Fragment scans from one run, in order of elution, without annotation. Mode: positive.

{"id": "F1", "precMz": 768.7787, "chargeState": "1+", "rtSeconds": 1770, "mzs": [500.4787, 509.5159, 514.6132, 523.6107, 526.5963, 528.5945, 542.6140, 637.8040, 710.6191, 737.0490, 740.8478, 750.6353, 751.6613, 752.5459], "intensities": [3, 2, 3, 3, 2, 2, 3, 8, 5, 3, 3, 31, 100, 3]}

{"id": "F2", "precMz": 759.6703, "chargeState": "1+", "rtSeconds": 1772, "mzs": [665.6783, 683.6703, 701.6694, 741.8448], "intensities": [32, 43, 100, 4]}

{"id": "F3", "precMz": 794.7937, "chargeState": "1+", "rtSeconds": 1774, "mzs": [395.2902, 503.5391, 519.5079, 527.6488, 528.5619, 541.4188, 542.8005, 543.6197, 544.6317, 598.6928, 599.6825, 607.8542, 608.8707, 609.6666, 612.5756, 620.4774, 655.6780, 664.8766, 665.7877, 671.9051, 711.4622, 713.7422, 735.5021, 749.7201, 759.6793, 763.8438, 767.4202, 768.5712, 777.7548, 778.8107], "intensities": [3, 2, 2, 2, 2, 5, 4, 4, 2, 2, 3, 2, 3, 3, 3, 2, 2, 100, 2, 2, 3, 2, 7, 2, 4, 3, 3, 4, 46, 13]}

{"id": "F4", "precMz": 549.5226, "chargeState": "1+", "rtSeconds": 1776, "mzs": [123.0151, 135.0563, 137.0156, 149.1116, 151.1254, 177.1453, 211.1986, 219.1979, 225.1838, 239.2989, 251.2917, 253.2171, 261.2475, 265.2736, 267.3289, 275.2909, 279.1999, 285.1402, 293.2603, 307.3354, 311.3349, 321.3070, 323.3329, 341.2396, 357.1742, 359.2644, 413.3246, 425.3405, 463.4185, 465.3978, 481.2922, 489.3706, 531.4564, 532.4224, 536.2053, 541.0865], "intensities": [11, 8, 7, 8, 6, 6, 10, 7, 14, 13, 7, 5, 9, 16, 9, 7, 49, 7, 18, 7, 7, 7, 13, 15, 9, 5, 11, 14, 6, 7, 100, 8, 47, 8, 5, 7]}

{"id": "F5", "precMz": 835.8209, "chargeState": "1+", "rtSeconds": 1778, "mzs": [285.2745, 397.2670, 409.1538, 421.4305, 425.4915, 469.5154, 535.5139, 536.6157, 549.4324, 550.6982, 551.6665, 557.4285, 561.9797, 562.6318, 563.7090, 581.3454, 599.7358, 625.4917, 643.4966, 687.7169, 711.5181, 749.8356, 765.5533, 775.7571, 777.7562, 779.7076, 781.8073, 789.8720, 799.8241, 801.0475, 803.7148, 805.8527, 807.2274, 807.9802, 817.7141, 818.8029], "intensities": [3, 3, 4, 3, 5, 3, 4, 3, 5, 4, 4, 4, 3, 4, 6, 4, 4, 3, 3, 3, 4, 4, 4, 4, 7, 3, 3, 7, 12, 5, 7, 4, 5, 9, 100, 23]}

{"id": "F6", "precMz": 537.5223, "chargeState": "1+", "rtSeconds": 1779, "mzs": [123.1028, 127.0584, 137.1260, 141.1687, 151.1804, 155.1649, 165.1459, 169.1317, 225.2295, 235.2166, 239.1826, 249.2970, 267.2658, 271.3310, 281.2671, 283.3051, 295.1407, 311.2883, 436.2180, 467.3731, 468.3987, 469.3538, 477.5249, 479.4772, 491.4042, 501.4299, 504.1454, 505.2651, 509.4326, 518.1301, 519.3997, 520.2537, 521.2178, 523.2565, 524.9800, 529.0350], "intensities": [14, 9, 10, 9, 7, 12, 10, 8, 7, 4, 4, 8, 24, 10, 23, 4, 5, 100, 4, 7, 5, 24, 7, 5, 4, 4, 12, 6, 4, 7, 52, 32, 7, 4, 4, 5]}

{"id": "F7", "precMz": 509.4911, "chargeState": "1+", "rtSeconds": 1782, "mzs": [109.1063, 111.1169, 123.1421, 127.0995, 137.1157, 139.1766, 141.0771, 151.1671, 153.1517, 155.1272, 169.1626, 179.1779, 183.0628, 193.1697, 196.0993, 207.1189, 211.1625, 243.3032, 249.2704, 253.2495, 265.2632, 267.2507, 283.3147, 315.1478, 385.3181, 397.2497, 423.4374, 436.0218, 439.2803, 441.2427, 473.3922, 481.2482, 485.1253, 491.3398, 492.3772, 504.0930], "intensities": [21, 30, 41, 35, 30, 5, 33, 18, 10, 35, 16, 6, 6, 13, 5, 11, 43, 20, 57, 6, 5, 100, 77, 5, 13, 5, 5, 5, 6, 22, 5, 10, 5, 49, 16, 10]}

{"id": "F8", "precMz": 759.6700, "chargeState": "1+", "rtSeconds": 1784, "mzs": [665.5985, 683.6146, 701.6107, 702.4186, 741.7122], "intensities": [31, 42, 100, 3, 3]}

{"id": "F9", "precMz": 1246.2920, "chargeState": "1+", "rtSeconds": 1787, "mzs": [577.7853, 615.6327, 633.5988, 651.7694, 668.1632, 669.6789, 670.4346, 1154.3063, 1210.2681, 1228.3130, 1229.1500, 1246.2810], "intensities": [2, 5, 4, 10, 3, 100, 4, 2, 3, 79, 2, 17]}

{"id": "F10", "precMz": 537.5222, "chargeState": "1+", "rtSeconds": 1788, "mzs": [123.1410, 127.1141, 137.1323, 141.1034, 155.1211, 165.1441, 179.1809, 193.1652, 211.2452, 225.1630, 239.2716, 249.2512, 253.3068, 267.2740, 271.2173, 277.2682, 281.3420, 282.1707, 283.3474, 295.3645, 309.3051, 311.3372, 413.2579, 467.1595, 469.3118, 477.3495, 504.2126, 505.3780, 516.1643, 519.3373, 520.2064, 521.1641, 524.1224, 529.2331, 530.0765, 532.2073], "intensities": [8, 8, 16, 13, 10, 5, 7, 6, 15, 7, 11, 14, 12, 22, 9, 7, 12, 7, 5, 6, 7, 100, 5, 9, 16, 5, 6, 7, 9, 79, 30, 11, 6, 14, 5, 5]}

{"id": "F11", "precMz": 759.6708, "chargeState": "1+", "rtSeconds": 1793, "mzs": [665.6031, 683.6288, 701.6077, 702.4891, 741.7365], "intensities": [29, 44, 100, 2, 3]}

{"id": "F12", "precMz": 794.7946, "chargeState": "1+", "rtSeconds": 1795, "mzs": [97.1008, 183.9769, 203.2345, 268.2107, 276.2762, 307.7859, 325.7264, 330.8974, 340.8010, 412.5041, 536.6043, 537.6055, 538.6160, 664.2977, 776.8669, 794.8036], "intensities": [2, 2, 2, 1, 2, 2, 2, 2, 2, 2, 3, 4, 2, 2, 5, 100]}

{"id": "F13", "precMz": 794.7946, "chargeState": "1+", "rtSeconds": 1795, "mzs": [423.4131, 507.5920, 521.5700, 530.6900, 535.6490, 536.6975, 537.7014, 538.6426, 540.5369, 542.6387, 552.5021, 671.0571, 734.5070, 735.4298, 736.6076, 758.7696, 766.7955, 768.9487, 775.8804, 776.8293, 777.7714, 778.6561, 786.1356], "intensities": [4, 7, 5, 4, 14, 10, 9, 7, 7, 6, 5, 5, 6, 6, 6, 5, 5, 8, 13, 100, 35, 5, 6]}

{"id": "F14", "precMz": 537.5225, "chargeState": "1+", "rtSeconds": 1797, "mzs": [111.1316, 113.0422, 123.0667, 125.0723, 127.0611, 137.1254, 139.0626, 151.1297, 155.1644, 165.1013, 169.0966, 179.0822, 183.1800, 196.9867, 211.1016, 249.2587, 253.1339, 267.2018, 271.2491, 281.2541, 282.2452, 283.2697, 297.2237, 299.3285, 311.2899, 315.2529, 333.1161, 354.3324, 469.3616, 479.2442, 495.4370, 504.1711, 505.5546, 519.3392, 520.3371, 521.1586], "intensities": [9, 7, 29, 11, 8, 16, 9, 10, 14, 14, 8, 8, 10, 8, 23, 24, 9, 56, 27, 16, 7, 7, 15, 7, 100, 12, 8, 7, 13, 10, 9, 18, 7, 40, 66, 7]}

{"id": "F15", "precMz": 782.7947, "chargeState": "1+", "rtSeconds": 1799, "mzs": [93.9321, 144.9702, 174.8729, 236.7405, 264.2663, 290.2835, 458.6734, 469.2118, 476.3508, 477.6704, 514.9660, 651.3218, 665.7514, 726.5897, 751.7571], "intensities": [45, 57, 52, 54, 63, 91, 51, 48, 55, 63, 46, 52, 71, 100, 67]}

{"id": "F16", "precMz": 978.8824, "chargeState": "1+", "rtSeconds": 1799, "mzs": [282.2439, 393.1731, 631.7010, 657.6340, 679.5744, 693.6237, 960.9269, 961.8704], "intensities": [10, 2, 2, 3, 100, 9, 7, 13]}

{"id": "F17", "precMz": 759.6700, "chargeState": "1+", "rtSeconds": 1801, "mzs": [665.6153, 683.6511, 701.6407, 702.4550, 741.7439], "intensities": [32, 45, 100, 3, 3]}

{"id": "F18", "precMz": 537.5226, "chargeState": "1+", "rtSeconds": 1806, "mzs": [99.0097, 113.1412, 125.1544, 137.1421, 139.0952, 141.1828, 155.1475, 165.1722, 169.2069, 179.1751, 183.1032, 211.0922, 225.1802, 239.2111, 249.3127, 253.1703, 267.1735, 271.2617, 281.2393, 297.3117, 311.3091, 401.3269, 441.4045, 469.3163, 477.5188, 478.5350, 481.3528, 503.4503, 504.2513, 509.3339, 518.3125, 519.5345, 520.3541, 521.2898, 528.3928, 529.1937], "intensities": [6, 7, 14, 12, 9, 20, 19, 8, 6, 10, 10, 28, 11, 11, 16, 15, 52, 16, 22, 17, 51, 6, 7, 23, 7, 6, 8, 10, 13, 7, 7, 100, 78, 11, 12, 8]}

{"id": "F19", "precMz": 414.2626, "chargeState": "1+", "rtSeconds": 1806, "mzs": [97.1317, 109.1100, 201.0611, 216.0815, 217.0968, 241.2245, 245.2069, 255.2369, 256.2119, 283.2836, 297.3273, 301.9892, 329.3444, 354.3606, 355.3021, 358.2596, 395.3744, 396.2827, 397.2257], "intensities": [3, 2, 2, 15, 5, 3, 2, 4, 4, 3, 4, 3, 2, 4, 3, 2, 42, 100, 53]}

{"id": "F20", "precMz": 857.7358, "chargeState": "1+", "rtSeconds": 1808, "mzs": [179.0931, 189.0790, 245.0733, 415.3633, 417.4947, 429.3299, 441.3966, 443.4008, 577.4323, 579.5450, 591.4643, 593.4743, 601.5378, 839.8457, 840.7064], "intensities": [2, 2, 2, 4, 3, 4, 100, 20, 3, 3, 84, 11, 3, 12, 2]}

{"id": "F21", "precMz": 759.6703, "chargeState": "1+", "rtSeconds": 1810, "mzs": [665.6396, 683.6697, 701.6356, 741.7408], "intensities": [29, 43, 100, 3]}

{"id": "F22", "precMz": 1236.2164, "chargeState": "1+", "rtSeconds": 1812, "mzs": [551.6669, 553.6153, 555.6524, 569.6469, 571.5974, 591.6157, 609.6932, 611.6127, 627.5995, 629.6257, 645.6765, 647.6503, 663.5901, 664.2297, 665.5836, 1144.1655, 1200.1819, 1218.1543, 1218.9637], "intensities": [4, 14, 5, 3, 4, 2, 6, 4, 24, 9, 10, 2, 100, 2, 24, 3, 6, 80, 4]}

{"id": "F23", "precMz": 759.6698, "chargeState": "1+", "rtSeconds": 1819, "mzs": [665.6360, 683.6626, 701.6658, 702.4185, 741.8218], "intensities": [32, 42, 100, 3, 2]}

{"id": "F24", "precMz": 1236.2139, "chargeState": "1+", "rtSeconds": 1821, "mzs": [551.6182, 553.6885, 555.6685, 569.6879, 571.6873, 591.6794, 609.7531, 611.7033, 627.6661, 629.7320, 645.6585, 647.7499, 663.6673, 665.6813, 957.8680, 1126.3442, 1162.2714, 1200.4154, 1218.2213, 1219.0657], "intensities": [4, 15, 6, 3, 4, 2, 6, 2, 23, 7, 11, 3, 100, 26, 3, 2, 3, 6, 99, 6]}

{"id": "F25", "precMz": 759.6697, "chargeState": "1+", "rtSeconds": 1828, "mzs": [665.6517, 683.6318, 701.6594, 741.8680], "intensities": [30, 41, 100, 3]}

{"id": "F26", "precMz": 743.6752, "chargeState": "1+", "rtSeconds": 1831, "mzs": [667.6102, 674.3188, 675.4314, 685.5999, 686.4880, 724.7610, 725.7137, 726.5593], "intensities": [75, 10, 3, 100, 2, 5, 16, 3]}

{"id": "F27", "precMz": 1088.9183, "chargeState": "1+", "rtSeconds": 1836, "mzs": [510.4775, 528.5263, 546.5033, 602.5573, 1035.0415, 1052.9578, 1071.0763], "intensities": [4, 14, 69, 4, 6, 23, 100]}

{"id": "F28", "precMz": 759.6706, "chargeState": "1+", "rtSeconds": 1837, "mzs": [665.6569, 683.6425, 701.6116, 702.3006, 741.6543], "intensities": [32, 42, 100, 3, 3]}

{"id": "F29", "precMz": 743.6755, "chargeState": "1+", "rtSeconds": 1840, "mzs": [667.6262, 674.2958, 675.3495, 685.6177, 686.5576, 724.9808, 725.7616, 726.7529], "intensities": [69, 11, 3, 100, 2, 4, 15, 3]}

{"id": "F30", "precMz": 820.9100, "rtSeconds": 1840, "mzs": [507.5682, 563.6310, 564.6357, 801.8983, 802.8986, 820.9099], "intensities": [1, 2, 1, 1, 2, 100]}

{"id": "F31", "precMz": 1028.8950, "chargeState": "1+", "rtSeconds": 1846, "mzs": [475.4604, 500.4915, 528.4940, 542.4862, 818.7510, 974.9620, 992.9615, 1010.9420, 1011.8167], "intensities": [2, 5, 2, 8, 2, 10, 31, 100, 4]}

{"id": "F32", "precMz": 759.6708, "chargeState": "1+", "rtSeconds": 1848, "mzs": [665.6384, 683.7045, 701.6666, 702.3630], "intensities": [33, 46, 100, 3]}

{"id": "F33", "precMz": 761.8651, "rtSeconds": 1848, "mzs": [760.6364, 760.8616, 761.0814, 761.1309, 761.1944, 761.2545, 761.3193, 761.3842, 761.4493, 761.5099, 761.5699, 761.6520, 761.8643], "intensities": [1, 100, 1, 1, 1, 1, 1, 1, 1, 1, 1, 1, 63]}

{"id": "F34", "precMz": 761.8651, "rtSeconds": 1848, "mzs": [667.8151, 685.8293, 703.8157, 761.8694], "intensities": [1, 1, 2, 100]}

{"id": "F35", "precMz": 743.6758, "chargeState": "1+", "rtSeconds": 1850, "mzs": [667.6096, 674.3066, 675.3782, 685.5978, 686.4754, 724.8882, 725.6874, 726.4862], "intensities": [68, 10, 3, 100, 3, 4, 15, 3]}

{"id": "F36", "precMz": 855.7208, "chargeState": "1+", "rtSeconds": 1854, "mzs": [190.9503, 311.0824, 323.0889, 325.0975, 337.2048, 365.1725, 561.4788, 576.4717, 577.4589, 589.4479, 590.4319, 591.4387, 827.8008, 837.0502, 837.7951, 838.6208], "intensities": [3, 4, 5, 22, 2, 3, 3, 3, 14, 100, 2, 2, 16, 3, 15, 7]}

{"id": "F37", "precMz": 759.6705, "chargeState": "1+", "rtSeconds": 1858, "mzs": [665.6364, 683.6410, 701.6481, 741.6774], "intensities": [30, 41, 100, 2]}

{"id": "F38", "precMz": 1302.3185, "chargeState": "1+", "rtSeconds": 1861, "mzs": [557.6790, 575.7844, 597.6457, 613.7271, 615.7347, 631.6134, 633.7583, 647.7703, 651.6865, 669.8184, 671.6725, 689.7427, 707.7150, 725.7262, 743.7299, 853.8650, 855.8117, 856.8589, 857.7940, 873.8625, 1210.4114, 1226.3298, 1227.3284, 1228.3066, 1246.3606, 1248.3298, 1266.4207, 1284.2805, 1285.2733], "intensities": [4, 4, 5, 5, 14, 2, 4, 2, 21, 14, 4, 5, 15, 27, 27, 2, 2, 5, 5, 4, 5, 3, 2, 30, 5, 2, 13, 100, 4]}

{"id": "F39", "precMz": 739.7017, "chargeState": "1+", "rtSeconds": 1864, "mzs": [608.7648, 663.7282, 681.6757, 682.4827, 721.6585], "intensities": [4, 4, 100, 3, 2]}

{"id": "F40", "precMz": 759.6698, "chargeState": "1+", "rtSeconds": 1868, "mzs": [665.6425, 683.6664, 701.6344, 702.4050], "intensities": [30, 44, 100, 4]}

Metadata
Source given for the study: soil microbial community
Acquired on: LTQ Orbitrap Velos Pro
Preparation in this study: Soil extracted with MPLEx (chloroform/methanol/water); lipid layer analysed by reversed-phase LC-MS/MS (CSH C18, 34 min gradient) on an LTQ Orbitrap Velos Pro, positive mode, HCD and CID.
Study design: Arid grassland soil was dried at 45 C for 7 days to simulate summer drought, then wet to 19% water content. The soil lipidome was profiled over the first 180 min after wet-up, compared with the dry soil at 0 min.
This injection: material: arid grassland soil; method: LC-MS/MS positive mode, reversed-phase lipidomics; treatment: rewetting with water to 19% gravimetric water; time: 90 min after wet-up
Study: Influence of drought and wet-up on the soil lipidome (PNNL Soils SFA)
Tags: soil lipidomics, drought, wet-up
Repository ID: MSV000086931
